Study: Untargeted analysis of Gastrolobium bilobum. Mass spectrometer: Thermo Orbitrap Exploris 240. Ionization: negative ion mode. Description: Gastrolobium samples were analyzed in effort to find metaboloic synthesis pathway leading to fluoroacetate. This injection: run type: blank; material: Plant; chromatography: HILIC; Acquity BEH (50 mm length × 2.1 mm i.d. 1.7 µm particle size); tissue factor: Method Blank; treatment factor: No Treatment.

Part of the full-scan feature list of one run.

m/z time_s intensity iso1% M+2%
191.932 106 4.5e4 - -
187.098 106 4.2e4 - -
63.993 106 3.2e4 - -
160.038 106 2.7e4 - -
384.862 106 1.4e5 - -
250.884 106 3.4e4 - -
340.836 106 3.6e4 - -
102.949 106 6.3e4 - -
237.871 106 3.9e4 - -
223.798 106 3.4e4 - -
472.834 106 8.9e4 - -
182.978 106 5.6e4 - -
273.883 106 3.6e4 - -
239.903 107 5.7e4 - -
134.870 107 3.7e4 - -
403.878 107 6.4e4 - -
231.924 107 4.4e4 - -
137.024 107 3.0e4 - -
57.976 107 6.9e4 - -
192.841 107 3.0e4 - -
118.016 107 2.9e4 - -
336.859 107 5.3e4 - -
96.020 107 4.5e4 - -
255.880 107 3.6e4 - -
328.998 108 4.2e4 - -
236.831 108 4.1e4 - -
446.906 108 2.6e4 - -
238.932 108 1.4e5 - -
227.060 108 5.2e4 - -
300.921 108 3.7e4 - -
68.996 108 1.2e5 - -
243.000 108 7.3e4 - -
101.981 108 3.8e4 - -
203.074 108 3.2e4 - -
386.859 108 5.9e4 - -
79.018 108 3.8e4 - -
353.896 108 6.1e4 - -
146.035 108 5.2e4 - -
256.921 108 4.8e4 - -
259.919 108 3.4e4 - -
